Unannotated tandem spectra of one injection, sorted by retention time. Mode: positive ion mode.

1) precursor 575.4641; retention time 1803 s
"m/z","RA"
"59.0490","140"
"73.0283","121"
"81.0308","115"
"81.0700","34"
"85.0647","88"
"87.0448","84"
"87.0804","61"
"89.0603","163"
"95.0853","33"
"99.0801","54"
"101.0594","86"
"103.0753","278"
"115.0759","67"
"117.0905","77"
"133.0850","33"
"147.1004","33"
"205.1428","32"
"219.1594","37"
"233.1755","31"
"433.2836","41"
"491.3169","44"
"575.4650","999"

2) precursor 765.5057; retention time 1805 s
"m/z","RA"
"59.0490","416"
"81.0312","323"
"87.0441","363"
"87.0804","248"
"89.0597","674"
"99.0806","487"
"101.0598","524"
"103.0754","999"
"115.0756","555"
"117.0911","963"
"129.0918","220"
"133.0861","242"
"147.1016","441"
"161.1175","505"
"175.1329","460"
"205.1444","283"
"219.1599","339"
"233.1753","252"
"549.3623","234"
"607.4040","237"
"665.4459","237"
"765.5096","246"

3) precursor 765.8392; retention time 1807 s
"m/z","RA"
"59.0491","324"
"81.0311","336"
"87.0440","256"
"87.0805","294"
"89.0600","603"
"99.0805","428"
"101.0598","497"
"103.0756","859"
"115.0752","628"
"117.0912","999"
"133.0863","239"
"147.1019","432"
"161.1175","398"
"175.1330","345"
"205.1439","272"
"219.1592","233"
"233.1754","239"
"433.2784","203"
"491.3189","216"
"549.3607","215"
"593.3864","203"
"765.8455","298"

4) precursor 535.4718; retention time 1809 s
"m/z","RA"
"59.0488","85"
"67.0536","80"
"69.0695","109"
"71.0853","113"
"73.0287","58"
"81.0698","168"
"83.0863","134"
"85.1014","95"
"89.0603","76"
"95.0851","182"
"97.1015","156"
"103.0753","68"
"109.1008","100"
"111.1178","78"
"117.0908","58"
"121.0998","40"
"125.1340","41"
"137.1349","43"
"214.8898","999"
"215.8904","58"
"216.8851","155"
"535.4714","168"

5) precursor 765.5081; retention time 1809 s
"m/z","RA"
"59.0492","354"
"81.0311","373"
"87.0438","300"
"87.0805","209"
"89.0599","647"
"99.0806","416"
"101.0597","491"
"101.0964","258"
"103.0756","902"
"115.0753","629"
"117.0911","999"
"133.0862","296"
"147.1019","340"
"161.1175","515"
"175.1333","410"
"205.1431","230"
"219.1598","212"
"433.2786","246"
"549.3595","212"
"607.4028","235"
"709.4705","202"
"765.5087","268"

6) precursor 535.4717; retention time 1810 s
"m/z","RA"
"59.0484","44"
"67.0545","86"
"69.0700","105"
"71.0856","119"
"81.0693","126"
"83.0857","96"
"85.1017","37"
"87.0439","39"
"95.0861","209"
"96.0902","32"
"97.1010","157"
"101.0594","35"
"103.0760","72"
"109.1010","74"
"111.1172","44"
"123.1179","55"
"137.1320","45"
"214.8900","999"
"216.8858","102"
"219.2116","60"
"383.0779","35"
"535.4717","67"

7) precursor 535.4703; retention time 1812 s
"m/z","RA"
"59.0488","53"
"67.0538","41"
"69.0697","157"
"71.0856","98"
"73.0283","61"
"81.0700","162"
"83.0853","159"
"85.1013","72"
"89.0598","62"
"95.0857","266"
"97.1019","110"
"103.0753","117"
"107.0856","64"
"109.1014","133"
"111.1161","61"
"123.1168","70"
"137.1324","61"
"214.8897","999"
"215.8907","41"
"216.8848","150"
"237.2225","84"
"535.4744","141"

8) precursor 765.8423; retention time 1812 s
"m/z","RA"
"59.0492","394"
"81.0311","350"
"87.0441","271"
"87.0800","292"
"89.0600","541"
"99.0806","457"
"101.0597","439"
"103.0756","815"
"115.0758","515"
"117.0911","999"
"133.0860","267"
"147.1018","378"
"161.1175","470"
"173.1163","198"
"175.1333","338"
"205.1435","274"
"219.1602","284"
"233.1758","227"
"433.2782","199"
"491.3180","224"
"549.3620","219"
"765.8449","272"

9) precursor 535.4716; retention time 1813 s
"m/z","RA"
"59.0489","56"
"67.0548","62"
"69.0697","127"
"71.0854","83"
"73.0284","56"
"81.0697","172"
"83.0857","132"
"85.1018","59"
"89.0599","69"
"95.0857","217"
"97.1014","121"
"103.0756","88"
"109.1013","166"
"111.1169","67"
"121.1009","60"
"123.1175","59"
"135.1168","54"
"137.1325","61"
"214.8893","999"
"216.8859","101"
"237.2215","89"
"535.4715","199"

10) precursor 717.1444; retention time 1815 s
"m/z","RA"
"59.0492","53"
"81.0312","39"
"87.0444","32"
"89.0598","61"
"99.0806","48"
"101.0599","49"
"103.0756","91"
"115.0755","58"
"117.0910","111"
"133.0859","33"
"147.1017","38"
"161.1174","42"
"175.1333","35"
"219.1599","25"
"233.1748","26"
"575.4656","33"
"575.5032","58"
"576.5055","25"
"577.5193","999"
"578.5232","372"
"579.5259","90"
"717.1486","45"

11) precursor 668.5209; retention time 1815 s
"m/z","RA"
"59.0490","480"
"73.0285","313"
"81.0314","432"
"85.0650","213"
"87.0443","372"
"89.0596","647"
"99.0806","241"
"101.0599","385"
"103.0756","559"
"115.0757","392"
"117.0911","624"
"147.1017","219"
"352.2850","295"
"389.2507","193"
"396.3225","627"
"414.3338","380"
"447.2939","231"
"491.3211","169"
"505.3359","190"
"563.3749","165"
"624.5313","999"
"625.5345","486"

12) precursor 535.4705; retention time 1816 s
"m/z","RA"
"57.0696","49"
"69.0702","159"
"71.0851","96"
"81.0699","201"
"83.0856","100"
"85.1007","104"
"87.0447","61"
"89.0600","70"
"95.0854","238"
"97.1021","157"
"99.0804","70"
"103.0757","74"
"109.1008","161"
"111.1176","66"
"121.1015","70"
"123.1175","86"
"137.1329","81"
"214.8897","999"
"215.8898","69"
"216.8856","165"
"237.2206","73"
"535.4732","172"

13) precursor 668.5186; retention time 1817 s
"m/z","RA"
"59.0489","333"
"73.0284","264"
"81.0312","281"
"87.0441","335"
"87.0800","205"
"89.0600","445"
"99.0803","232"
"101.0597","315"
"103.0754","551"
"115.0758","343"
"117.0914","677"
"233.1752","161"
"352.2849","217"
"389.2507","186"
"396.3220","714"
"414.3334","410"
"433.2774","168"
"447.2931","225"
"505.3355","209"
"563.3782","160"
"624.5327","999"
"625.5347","453"

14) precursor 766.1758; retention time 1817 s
"m/z","RA"
"59.0490","417"
"73.0285","240"
"81.0312","333"
"87.0442","328"
"87.0805","246"
"89.0599","578"
"99.0808","392"
"101.0598","576"
"101.0965","212"
"103.0755","978"
"115.0757","662"
"117.0911","999"
"133.0864","276"
"147.1019","339"
"161.1171","319"
"175.1335","342"
"205.1438","253"
"233.1753","215"
"535.3444","200"
"549.3621","229"
"651.4306","202"
"766.1806","245"

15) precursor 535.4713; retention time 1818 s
"m/z","RA"
"67.0550","45"
"69.0700","209"
"71.0854","98"
"73.0281","50"
"81.0698","318"
"83.0854","222"
"85.1014","92"
"89.0597","43"
"93.0701","49"
"95.0859","331"
"97.1014","160"
"109.1008","172"
"111.1163","66"
"121.1022","50"
"123.1176","137"
"135.1176","54"
"214.8897","999"
"215.8886","69"
"216.8841","126"
"237.2211","67"
"355.0710","41"
"535.4713","212"

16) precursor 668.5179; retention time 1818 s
"m/z","RA"
"59.0491","295"
"73.0282","262"
"81.0312","271"
"87.0440","236"
"89.0599","389"
"99.0804","267"
"101.0596","243"
"101.0964","138"
"103.0753","500"
"115.0750","299"
"117.0911","442"
"147.1013","158"
"352.2867","215"
"389.2510","158"
"396.3226","600"
"414.3331","338"
"433.2772","143"
"447.2938","157"
"491.3190","128"
"505.3349","150"
"624.5314","999"
"625.5355","347"

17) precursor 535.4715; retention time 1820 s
"m/z","RA"
"69.0700","180"
"71.0854","71"
"81.0316","46"
"81.0698","321"
"83.0858","240"
"85.1011","139"
"89.0603","85"
"95.0854","385"
"97.1011","188"
"107.0850","54"
"109.1014","185"
"111.1161","65"
"117.0904","53"
"123.1176","165"
"137.1329","54"
"207.2094","47"
"214.8898","999"
"215.8892","77"
"216.8855","147"
"225.2203","45"
"237.2222","117"
"535.4729","281"

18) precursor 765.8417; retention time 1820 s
"m/z","RA"
"59.0491","405"
"81.0311","369"
"87.0443","283"
"87.0805","250"
"89.0599","500"
"99.0805","392"
"101.0599","503"
"101.0962","234"
"103.0755","947"
"115.0755","544"
"117.0911","999"
"129.0912","214"
"133.0862","240"
"147.1019","398"
"161.1171","390"
"175.1338","322"
"205.1436","291"
"219.1597","270"
"233.1756","242"
"535.3448","222"
"549.3612","224"
"765.8459","407"

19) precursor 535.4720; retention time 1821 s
"m/z","RA"
"59.0492","85"
"67.0542","88"
"69.0698","288"
"71.0860","114"
"81.0699","289"
"83.0858","183"
"85.1014","122"
"89.0594","121"
"95.0852","366"
"97.1013","275"
"109.1019","159"
"111.1175","141"
"121.0996","62"
"123.1172","151"
"125.1317","60"
"135.1168","84"
"137.1327","100"
"149.1332","69"
"214.8900","999"
"215.8917","95"
"216.8842","116"
"535.4727","262"

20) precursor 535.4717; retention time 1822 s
"m/z","RA"
"67.0544","71"
"69.0696","175"
"71.0856","126"
"73.0293","63"
"81.0698","298"
"83.0858","298"
"85.1015","139"
"89.0596","65"
"95.0856","365"
"97.1017","144"
"101.0597","62"
"109.1016","212"
"111.1172","149"
"117.0917","52"
"121.1009","75"
"123.1168","105"
"137.1329","73"
"149.1325","51"
"214.8898","999"
"215.8907","56"
"216.8850","173"
"535.4732","181"

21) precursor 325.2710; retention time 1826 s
"m/z","RA"
"67.0533","32"
"69.0694","48"
"81.0692","27"
"85.1014","51"
"88.0751","34"
"95.0845","35"
"97.1019","77"
"101.0699","28"
"172.0424","32"
"186.2216","51"
"190.0346","42"
"199.0008","38"
"215.8892","29"
"220.8669","32"
"229.0157","34"
"240.1180","27"
"243.8852","38"
"245.0328","37"
"261.8941","75"
"284.1642","34"
"284.2922","31"
"325.2726","999"

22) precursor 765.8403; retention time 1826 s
"m/z","RA"
"59.0491","481"
"73.0284","223"
"81.0311","264"
"87.0441","295"
"87.0804","221"
"89.0598","624"
"99.0806","519"
"101.0598","577"
"103.0755","945"
"115.0756","725"
"117.0911","999"
"133.0865","245"
"147.1019","440"
"161.1174","439"
"175.1328","378"
"205.1439","276"
"219.1594","264"
"233.1750","260"
"491.3176","237"
"549.3610","297"
"607.4042","229"
"765.8450","529"

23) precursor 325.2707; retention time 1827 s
"m/z","RA"
"69.0701","58"
"81.0706","44"
"83.0852","47"
"95.0860","84"
"111.1171","52"
"116.9744","32"
"123.1174","49"
"125.0961","36"
"128.0538","31"
"163.1513","39"
"179.1044","31"
"183.1368","44"
"186.2221","99"
"233.9012","90"
"261.8988","32"
"281.1988","39"
"284.2974","33"
"285.2973","47"
"295.2114","36"
"322.3091","56"
"323.3123","35"
"325.2722","999"

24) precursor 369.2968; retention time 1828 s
"m/z","RA"
"67.0539","21"
"81.0699","32"
"88.0757","26"
"95.0860","23"
"115.0861","16"
"119.0885","22"
"174.0548","17"
"189.0082","18"
"202.0660","19"
"203.0706","48"
"215.0588","16"
"233.0103","34"
"237.2200","18"
"245.0299","17"
"247.0269","28"
"259.0484","24"
"283.2639","16"
"285.0104","23"
"324.3240","36"
"326.2794","18"
"353.3149","17"
"369.2979","999"

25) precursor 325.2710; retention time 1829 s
"m/z","RA"
"67.0533","26"
"69.0706","32"
"90.9768","35"
"95.0859","40"
"97.1017","41"
"102.9440","18"
"109.1019","27"
"115.0238","18"
"152.0938","19"
"159.0450","33"
"167.1469","24"
"186.2230","25"
"190.0329","34"
"233.9017","63"
"259.0509","24"
"261.8968","66"
"263.8918","31"
"295.2143","34"
"319.2344","48"
"322.3101","28"
"323.3147","19"
"325.2719","999"

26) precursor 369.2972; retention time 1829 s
"m/z","RA"
"66.0451","10"
"67.0546","10"
"69.0695","11"
"71.0864","30"
"95.0845","26"
"109.1013","13"
"196.0674","11"
"203.0250","15"
"203.0718","33"
"206.9954","14"
"231.0143","13"
"232.0218","12"
"233.2286","11"
"244.0771","11"
"245.0329","12"
"247.0286","17"
"259.0479","18"
"283.2610","15"
"327.2350","24"
"328.2375","14"
"349.0627","12"
"369.2981","999"

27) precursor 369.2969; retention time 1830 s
"m/z","RA"
"79.0539","12"
"95.0851","16"
"100.0514","11"
"109.1012","13"
"115.0864","10"
"145.0953","9"
"163.1503","9"
"202.0633","9"
"203.0712","48"
"221.1334","8"
"231.0178","9"
"246.0369","9"
"247.0283","8"
"248.0258","9"
"259.0478","18"
"285.0102","12"
"303.0824","9"
"317.1594","9"
"327.2282","10"
"328.2362","11"
"367.2049","9"
"369.2980","999"

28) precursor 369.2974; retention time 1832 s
"m/z","RA"
"81.0694","11"
"90.9770","12"
"109.1016","13"
"115.0881","12"
"116.0696","13"
"121.1004","13"
"131.0004","12"
"184.8896","15"
"185.0117","11"
"202.0635","16"
"203.0207","12"
"203.0730","19"
"219.0155","16"
"234.0141","16"
"245.0316","18"
"247.0451","10"
"248.0490","12"
"258.0986","11"
"289.0740","11"
"299.2554","21"
"349.0670","13"
"369.2983","999"

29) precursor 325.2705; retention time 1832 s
"m/z","RA"
"69.0686","65"
"71.0852","48"
"75.0247","44"
"81.0704","68"
"85.0276","27"
"95.0851","70"
"97.0649","32"
"99.0817","26"
"109.0235","28"
"115.9608","26"
"183.0034","28"
"186.2204","74"
"209.0261","27"
"231.0145","42"
"232.8579","27"
"234.9015","43"
"235.8942","28"
"238.8772","32"
"261.8949","100"
"284.2927","68"
"322.3088","33"
"325.2710","999"

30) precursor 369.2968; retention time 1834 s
"m/z","RA"
"69.0694","15"
"71.0855","18"
"73.0473","15"
"83.0869","15"
"95.0859","13"
"109.1054","19"
"178.9987","12"
"185.0096","12"
"197.0663","13"
"203.0709","18"
"204.0733","11"
"213.1074","11"
"232.0158","15"
"235.0087","11"
"245.0336","31"
"247.0273","29"
"258.0967","12"
"261.0428","13"
"283.2660","20"
"343.1440","13"
"367.2085","16"
"369.2978","999"

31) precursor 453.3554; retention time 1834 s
"m/z","RA"
"67.0537","406"
"69.0699","140"
"71.0854","238"
"81.0696","240"
"83.0859","145"
"85.0640","52"
"85.1012","187"
"95.0850","290"
"97.1021","146"
"109.1012","999"
"110.1050","52"
"111.1162","82"
"119.0855","72"
"123.1165","95"
"155.1067","92"
"173.1196","71"
"282.1835","62"
"301.1407","55"
"397.3228","76"
"413.2646","63"
"415.2307","55"
"453.3593","179"

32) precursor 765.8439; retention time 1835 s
"m/z","RA"
"59.0491","453"
"73.0284","214"
"81.0312","364"
"87.0440","288"
"87.0807","299"
"89.0597","569"
"99.0808","400"
"101.0597","511"
"103.0754","872"
"115.0754","678"
"117.0911","999"
"129.0911","217"
"133.0859","316"
"147.1018","308"
"161.1169","389"
"175.1328","359"
"205.1433","248"
"219.1594","267"
"549.3618","234"
"593.3873","225"
"651.4283","232"
"765.8445","634"

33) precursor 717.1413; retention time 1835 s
"m/z","RA"
"59.0489","55"
"73.0280","29"
"81.0311","57"
"87.0442","48"
"87.0805","33"
"89.0598","71"
"99.0804","56"
"101.0597","53"
"103.0756","112"
"115.0755","69"
"117.0911","141"
"147.1016","37"
"161.1173","52"
"175.1331","45"
"205.1431","30"
"549.3617","30"
"575.4655","66"
"575.5047","69"
"577.5198","999"
"578.5231","403"
"579.5265","83"
"717.1475","102"

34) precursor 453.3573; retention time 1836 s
"m/z","RA"
"67.0541","302"
"69.0701","230"
"71.0864","62"
"81.0708","189"
"83.0849","120"
"85.1016","107"
"91.0550","45"
"95.0860","303"
"97.1006","117"
"109.1014","999"
"110.1049","91"
"111.0804","60"
"111.1165","137"
"121.1002","53"
"123.1163","109"
"125.1317","63"
"137.0965","72"
"137.1322","97"
"155.1075","199"
"282.1850","52"
"413.2660","55"
"453.3588","181"

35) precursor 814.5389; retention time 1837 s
"m/z","RA"
"59.0490","422"
"73.0282","237"
"81.0310","247"
"87.0445","256"
"87.0803","256"
"89.0598","530"
"99.0805","562"
"101.0598","595"
"101.0964","290"
"103.0755","929"
"115.0754","675"
"117.0909","999"
"133.0861","234"
"147.1017","440"
"161.1170","447"
"175.1335","294"
"205.1437","301"
"219.1595","350"
"233.1747","289"
"491.3191","248"
"549.3616","230"
"607.4014","227"

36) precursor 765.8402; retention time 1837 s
"m/z","RA"
"59.0492","335"
"73.0281","198"
"81.0311","303"
"87.0442","318"
"87.0807","239"
"89.0598","457"
"99.0806","448"
"101.0597","567"
"103.0755","757"
"115.0756","538"
"117.0912","999"
"133.0860","251"
"147.1017","330"
"161.1172","407"
"175.1329","325"
"205.1431","215"
"219.1589","250"
"233.1750","198"
"491.3181","214"
"549.3607","212"
"607.4031","198"
"765.8440","565"

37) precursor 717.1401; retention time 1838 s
"m/z","RA"
"59.0490","62"
"81.0312","50"
"87.0442","51"
"89.0599","87"
"99.0806","59"
"101.0597","67"
"103.0755","121"
"115.0756","88"
"117.0910","143"
"133.0864","34"
"147.1018","44"
"161.1176","62"
"175.1329","49"
"233.1750","35"
"491.3183","36"
"505.3338","33"
"575.4656","69"
"575.5040","66"
"577.5196","999"
"578.5231","405"
"579.5260","87"
"717.1469","156"

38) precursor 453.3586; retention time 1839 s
"m/z","RA"
"67.0543","425"
"68.0576","74"
"69.0697","178"
"71.0857","248"
"81.0699","354"
"83.0855","223"
"85.1008","122"
"93.0695","78"
"95.0858","316"
"97.1008","120"
"109.1013","999"
"110.1056","105"
"111.0823","63"
"111.1185","90"
"119.0860","79"
"123.1175","109"
"137.1308","68"
"155.1071","204"
"301.1424","82"
"397.3246","87"
"413.2662","62"
"453.3571","230"

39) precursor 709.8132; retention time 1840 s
"m/z","RA"
"59.0491","566"
"73.0286","403"
"81.0314","499"
"85.0652","223"
"87.0443","388"
"89.0598","659"
"99.0805","444"
"101.0597","476"
"103.0756","826"
"115.0757","493"
"117.0910","999"
"147.1016","256"
"175.1330","249"
"389.2509","282"
"433.2774","339"
"447.2932","343"
"491.3195","328"
"505.3345","260"
"549.3619","279"
"563.3771","243"
"575.4651","679"
"607.4035","246"

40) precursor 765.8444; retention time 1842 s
"m/z","RA"
"59.0490","371"
"73.0283","249"
"81.0312","324"
"87.0442","265"
"87.0805","284"
"89.0597","623"
"99.0805","425"
"101.0598","552"
"103.0755","858"
"115.0754","667"
"117.0910","999"
"129.0913","212"
"133.0864","247"
"147.1020","376"
"161.1172","451"
"175.1327","393"
"205.1442","232"
"433.2785","223"
"491.3194","236"
"607.4026","258"
"651.4299","216"
"765.8462","737"

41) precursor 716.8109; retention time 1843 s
"m/z","RA"
"59.0491","66"
"73.0284","39"
"81.0310","70"
"87.0442","44"
"89.0598","96"
"99.0805","60"
"101.0598","72"
"101.0960","36"
"103.0756","110"
"115.0754","86"
"117.0911","147"
"133.0866","40"
"147.1013","51"
"161.1174","57"
"175.1328","53"
"447.2939","36"
"575.4655","80"
"575.5034","71"
"577.5196","999"
"578.5233","402"
"579.5270","74"
"716.8132","113"

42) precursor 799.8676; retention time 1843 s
"m/z","RA"
"59.0492","356"
"73.0285","245"
"81.0311","310"
"87.0441","270"
"89.0599","476"
"99.0805","477"
"101.0598","536"
"101.0963","237"
"103.0755","936"
"115.0754","778"
"117.0910","999"
"147.1017","351"
"161.1178","445"
"173.1169","232"
"175.1333","313"
"205.1436","301"
"219.1596","327"
"233.1750","268"
"236.0302","355"
"549.3608","316"
"589.5207","533"
"651.4292","229"

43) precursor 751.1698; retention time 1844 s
"m/z","RA"
"59.0490","388"
"81.0312","234"
"87.0440","250"
"87.0805","195"
"89.0598","466"
"99.0804","404"
"101.0597","389"
"101.0962","208"
"103.0754","765"
"115.0755","490"
"117.0912","999"
"147.1015","280"
"161.1174","353"
"175.1332","345"
"205.1435","258"
"219.1596","224"
"233.1752","231"
"433.2786","180"
"491.3194","258"
"549.3615","246"
"607.4029","192"
"665.4433","174"

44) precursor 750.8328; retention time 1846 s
"m/z","RA"
"59.0491","361"
"81.0311","295"
"87.0440","255"
"87.0806","204"
"89.0598","505"
"99.0807","429"
"101.0599","446"
"101.0962","196"
"103.0755","814"
"115.0755","543"
"117.0912","999"
"147.1019","297"
"161.1174","390"
"175.1331","335"
"205.1435","253"
"219.1596","234"
"233.1749","272"
"447.2926","189"
"491.3186","227"
"549.3621","216"
"607.4023","183"
"665.4452","188"

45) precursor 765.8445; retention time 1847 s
"m/z","RA"
"59.0489","409"
"73.0285","244"
"81.0311","387"
"87.0440","311"
"87.0805","268"
"89.0598","659"
"99.0806","464"
"101.0595","491"
"101.0960","241"
"103.0756","912"
"115.0756","675"
"117.0913","999"
"129.0912","234"
"133.0861","281"
"147.1020","354"
"161.1176","454"
"173.1173","244"
"175.1330","389"
"205.1438","289"
"219.1595","285"
"233.1755","264"
"765.8462","832"

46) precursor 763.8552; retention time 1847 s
"m/z","RA"
"59.0492","479"
"73.0286","237"
"81.0312","351"
"87.0440","328"
"87.0804","273"
"89.0596","541"
"99.0804","461"
"101.0598","516"
"101.0962","223"
"103.0753","956"
"115.0756","655"
"117.0909","999"
"147.1020","380"
"161.1175","436"
"173.1178","240"
"175.1328","342"
"219.1600","246"
"233.1747","225"
"491.3194","237"
"549.3613","228"
"607.4040","233"
"651.4278","231"

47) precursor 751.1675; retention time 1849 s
"m/z","RA"
"59.0492","350"
"81.0312","273"
"87.0441","248"
"87.0804","229"
"89.0597","494"
"99.0805","371"
"101.0598","456"
"101.0963","205"
"103.0755","834"
"115.0753","491"
"117.0911","999"
"133.0861","233"
"147.1017","314"
"161.1173","360"
"175.1328","323"
"205.1440","243"
"219.1594","263"
"233.1751","262"
"433.2772","188"
"491.3198","252"
"549.3623","233"
"607.4022","236"

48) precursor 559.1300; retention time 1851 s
"m/z","RA"
"59.0491","49"
"73.0466","27"
"87.0437","28"
"89.0600","52"
"101.0613","34"
"103.0754","60"
"117.0913","24"
"223.0637","89"
"224.0642","68"
"225.0612","70"
"281.0499","36"
"285.0091","37"
"287.0090","51"
"299.0612","41"
"300.0634","63"
"301.0612","51"
"302.0623","24"
"356.0710","45"
"357.0687","119"
"358.0693","53"
"493.3500","44"
"559.1319","999"

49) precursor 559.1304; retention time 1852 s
"m/z","RA"
"73.0471","38"
"223.0644","58"
"224.0647","40"
"225.0436","22"
"225.0606","55"
"226.0604","17"
"227.0419","17"
"283.0482","23"
"285.0097","51"
"286.0108","37"
"287.0078","64"
"299.0624","39"
"300.0643","18"
"301.0596","56"
"302.0590","23"
"355.0708","40"
"356.0707","45"
"357.0683","112"
"358.0685","67"
"359.0639","21"
"493.3513","19"
"559.1317","999"

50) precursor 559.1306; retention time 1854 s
"m/z","RA"
"73.0469","38"
"223.0643","69"
"224.0645","47"
"225.0441","18"
"225.0616","53"
"227.0403","19"
"266.9993","23"
"282.0515","18"
"283.0493","21"
"285.0102","27"
"286.0119","29"
"287.0079","50"
"299.0623","25"
"300.0619","23"
"301.0601","46"
"355.0703","45"
"356.0716","51"
"357.0682","133"
"358.0678","64"
"359.0681","22"
"493.3505","18"
"559.1320","999"

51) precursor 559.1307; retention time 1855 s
"m/z","RA"
"73.0468","35"
"207.0327","19"
"223.0645","63"
"224.0642","33"
"225.0440","20"
"225.0619","46"
"266.9994","19"
"268.9975","23"
"283.0491","16"
"285.0102","26"
"286.0108","21"
"287.0076","48"
"288.0085","16"
"299.0618","32"
"300.0620","19"
"301.0600","37"
"355.0713","24"
"356.0713","36"
"357.0686","110"
"358.0683","58"
"359.0656","22"
"559.1315","999"

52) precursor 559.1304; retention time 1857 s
"m/z","RA"
"73.0468","46"
"103.0755","19"
"117.0913","17"
"223.0641","84"
"224.0657","35"
"225.0435","28"
"225.0617","56"
"268.9982","19"
"283.0480","19"
"285.0096","39"
"286.0100","24"
"287.0084","67"
"288.0099","23"
"299.0615","33"
"300.0641","27"
"301.0589","46"
"355.0709","38"
"356.0718","49"
"357.0684","115"
"358.0690","70"
"359.0670","25"
"559.1318","999"

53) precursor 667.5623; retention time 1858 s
"m/z","RA"
"59.0490","578"
"73.0285","207"
"81.0312","428"
"87.0443","244"
"89.0599","520"
"99.0805","439"
"101.0602","323"
"103.0755","500"
"112.0759","999"
"115.0756","356"
"117.0911","543"
"175.1082","435"
"351.3001","258"
"389.2522","239"
"396.3233","244"
"411.3231","743"
"412.3248","286"
"429.3322","264"
"447.2932","279"
"491.3220","226"
"505.3362","242"
"624.5320","357"

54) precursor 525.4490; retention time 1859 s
"m/z","RA"
"101.0706","28"
"103.0754","32"
"109.1008","25"
"138.0295","87"
"198.0483","67"
"211.0576","249"
"225.0744","42"
"253.1050","47"
"267.1223","37"
"295.1528","31"
"309.1659","25"
"323.1820","47"
"337.1978","94"
"337.2348","43"
"338.2023","27"
"393.2609","190"
"394.2662","34"
"435.3092","34"
"453.3564","28"
"522.5961","46"
"523.6011","32"
"525.4493","999"

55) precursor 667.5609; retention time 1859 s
"m/z","RA"
"59.0490","587"
"70.0652","236"
"73.0285","265"
"81.0314","376"
"87.0443","388"
"89.0596","646"
"99.0805","306"
"101.0596","405"
"103.0757","720"
"112.0760","999"
"115.0757","463"
"117.0911","713"
"175.1081","753"
"351.3017","317"
"389.2510","247"
"393.3121","383"
"411.3219","780"
"429.3333","223"
"447.2935","329"
"563.3779","249"
"624.5314","412"
"665.4428","268"

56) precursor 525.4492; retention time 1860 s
"m/z","RA"
"71.0852","32"
"138.0293","69"
"198.0514","78"
"211.0574","141"
"225.0738","37"
"253.1047","31"
"281.1366","25"
"295.1537","21"
"299.2591","22"
"309.1682","21"
"323.1808","25"
"324.1886","24"
"337.2003","39"
"380.2549","26"
"393.2614","173"
"394.2668","32"
"407.2761","46"
"421.2922","27"
"453.3571","24"
"522.5959","40"
"523.6030","32"
"525.4496","999"

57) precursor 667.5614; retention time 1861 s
"m/z","RA"
"59.0493","393"
"70.0654","171"
"73.0285","177"
"81.0312","308"
"87.0443","271"
"89.0600","340"
"99.0804","211"
"101.0600","271"
"103.0755","476"
"112.0759","999"
"115.0757","266"
"117.0911","517"
"175.1082","478"
"351.3014","232"
"389.2520","228"
"393.3117","229"
"396.3228","152"
"411.3212","631"
"429.3322","237"
"447.2939","201"
"524.4769","151"
"624.5314","261"

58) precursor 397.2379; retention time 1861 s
"m/z","RA"
"83.0845","152"
"121.9683","416"
"131.9612","215"
"158.9914","156"
"169.0076","116"
"177.0032","145"
"187.0072","132"
"189.0073","219"
"190.9992","286"
"201.1601","183"
"205.0285","257"
"209.0839","226"
"238.0769","132"
"259.1461","123"
"283.2638","121"
"331.1716","123"
"355.2307","145"
"356.3516","132"
"394.3460","670"
"395.2259","130"
"395.3504","257"
"397.2398","999"

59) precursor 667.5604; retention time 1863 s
"m/z","RA"
"59.0491","292"
"70.0653","182"
"81.0310","335"
"87.0441","260"
"87.0807","182"
"89.0596","460"
"99.0808","240"
"101.0596","303"
"103.0754","429"
"112.0759","999"
"115.0756","304"
"117.0911","478"
"175.1081","517"
"351.3025","228"
"389.2519","210"
"393.3119","279"
"396.3214","213"
"411.3226","758"
"412.3254","193"
"429.3335","255"
"491.3196","189"
"624.5308","264"

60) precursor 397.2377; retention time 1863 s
"m/z","RA"
"90.9767","102"
"121.9650","205"
"125.0950","79"
"126.9803","100"
"133.1017","133"
"144.9827","96"
"173.0101","109"
"187.0244","98"
"205.0293","133"
"215.0333","119"
"258.1506","121"
"259.1459","110"
"311.2951","119"
"313.1675","193"
"313.2101","112"
"315.1557","91"
"333.1788","86"
"340.3589","109"
"365.0625","202"
"394.3466","258"
"395.3509","126"
"397.2385","999"

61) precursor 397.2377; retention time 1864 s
"m/z","RA"
"84.0812","64"
"95.0864","174"
"112.1114","217"
"121.9654","110"
"131.9602","106"
"144.9881","79"
"161.0341","70"
"185.0121","103"
"209.0695","64"
"210.1149","64"
"215.0360","182"
"219.0453","72"
"331.1783","72"
"340.3576","76"
"357.1440","125"
"358.1485","70"
"365.0555","94"
"383.4108","70"
"385.2004","70"
"394.3464","375"
"395.3535","194"
"397.2381","999"

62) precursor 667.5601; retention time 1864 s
"m/z","RA"
"59.0493","317"
"70.0650","207"
"73.0283","199"
"81.0312","249"
"87.0440","262"
"89.0598","351"
"99.0803","207"
"101.0597","268"
"103.0756","416"
"112.0757","999"
"115.0754","237"
"117.0915","390"
"175.1083","534"
"351.3014","281"
"393.3112","275"
"396.3224","155"
"411.3226","708"
"412.3262","214"
"429.3326","242"
"447.2926","169"
"549.3627","145"
"624.5295","259"

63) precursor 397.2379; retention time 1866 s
"m/z","RA"
"88.0756","119"
"89.0588","124"
"101.0708","76"
"103.0196","80"
"111.0787","124"
"121.9678","125"
"170.9960","76"
"196.2068","81"
"205.0151","117"
"229.0130","90"
"229.0723","85"
"257.1040","80"
"258.1494","112"
"311.2912","120"
"314.1389","109"
"333.2522","83"
"337.1292","75"
"394.3465","151"
"395.2752","107"
"395.2933","119"
"395.3522","378"
"397.2395","999"

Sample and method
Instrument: maXis
This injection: run type: blank
Title: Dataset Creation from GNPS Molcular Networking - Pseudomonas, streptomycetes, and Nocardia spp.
